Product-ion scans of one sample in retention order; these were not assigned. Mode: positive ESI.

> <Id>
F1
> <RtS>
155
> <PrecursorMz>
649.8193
# Mass  RelativeIntensity
129.102  8
217.118  55
218.120  7
235.119  11
285.101  15
302.151  9
314.171  100
315.175  16
349.162  8
363.177  9
388.169  18
388.671  11
413.160  17
493.238  12
493.739  7
573.314  9
647.270  7
649.822  13

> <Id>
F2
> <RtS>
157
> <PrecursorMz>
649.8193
# Mass  RelativeIntensity
199.106  10
217.119  51
221.103  8
235.118  13
285.102  17
302.151  10
314.171  100
315.171  14
349.161  8
363.176  13
388.170  16
388.671  9
413.161  11
459.244  11
493.240  9
493.736  6
573.314  10
647.271  7

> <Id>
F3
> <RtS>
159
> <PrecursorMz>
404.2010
# Mass  RelativeIntensity
86.096  9
104.050  4
110.070  8
127.086  30
129.102  23
130.086  6
136.061  100
137.063  5
143.118  26
173.092  4
175.091  8
181.059  5
199.070  5
213.017  9
227.070  4
245.076  7
248.159  9
376.114  4

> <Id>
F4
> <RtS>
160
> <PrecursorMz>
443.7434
# Mass  RelativeIntensity
110.072  18
155.091  8
166.059  16
199.108  7
207.123  15
208.107  7
217.119  65
218.122  8
235.119  100
236.122  18
266.126  15
273.163  7
276.109  12
294.119  15
314.171  30
363.178  47
364.181  9
391.175  16

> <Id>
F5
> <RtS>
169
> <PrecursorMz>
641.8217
# Mass  RelativeIntensity
110.071  7
166.061  6
217.118  63
218.122  8
235.118  19
252.079  6
266.125  10
269.107  30
314.171  100
315.175  16
363.176  20
380.172  21
380.675  8
397.166  24
485.239  9
573.314  9
631.276  7
641.823  8

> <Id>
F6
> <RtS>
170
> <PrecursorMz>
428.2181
# Mass  RelativeIntensity
110.071  72
155.092  31
166.060  24
183.149  20
207.125  20
217.118  53
235.118  47
241.110  26
252.080  23
266.124  50
269.106  100
302.145  34
324.657  28
363.179  42
380.174  46
380.676  24
391.171  19
397.164  59

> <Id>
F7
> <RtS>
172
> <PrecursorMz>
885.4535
# Mass  RelativeIntensity
215.139  100
216.142  11
268.165  5
272.160  24
273.163  4
339.239  4
367.234  4
385.244  88
386.248  18

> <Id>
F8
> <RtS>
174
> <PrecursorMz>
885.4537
# Mass  RelativeIntensity
155.081  3
215.139  100
216.142  11
268.165  4
272.160  24
273.164  3
339.240  4
367.236  3
385.245  79
386.247  19
670.343  4

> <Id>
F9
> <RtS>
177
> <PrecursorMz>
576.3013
# Mass  RelativeIntensity
110.070  19
120.080  13
155.092  18
217.119  94
226.119  15
235.118  35
245.128  17
249.099  12
266.124  33
314.171  100
315.172  18
331.160  25
363.178  39
419.721  12
428.214  41
429.218  11
500.236  15
573.316  12

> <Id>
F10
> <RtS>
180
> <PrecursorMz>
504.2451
# Mass  RelativeIntensity
104.053  19
110.071  21
129.101  61
147.076  22
171.075  28
172.116  27
173.127  19
183.112  29
201.124  16
217.137  80
227.102  24
229.155  17
242.148  18
243.137  19
244.127  100
245.132  46
258.107  16
302.156  29

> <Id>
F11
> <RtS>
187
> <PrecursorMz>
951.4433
# Mass  RelativeIntensity
245.113  100
246.116  11
283.145  5
311.139  3
555.244  18
556.248  5

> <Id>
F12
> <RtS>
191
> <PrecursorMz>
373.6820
# Mass  RelativeIntensity
120.081  12
129.102  17
130.085  21
139.086  8
147.113  41
167.081  78
176.036  8
178.049  26
195.076  98
196.081  8
217.133  44
218.136  7
226.155  14
244.165  100
245.127  8
245.168  12
259.074  14
264.134  32

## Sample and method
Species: Staphylococcus aureus
Acquired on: impact
Medium: CA-MHB
Time: 1.0 h
Method: positive polarity, MS2
Strain: TCH1516
Project: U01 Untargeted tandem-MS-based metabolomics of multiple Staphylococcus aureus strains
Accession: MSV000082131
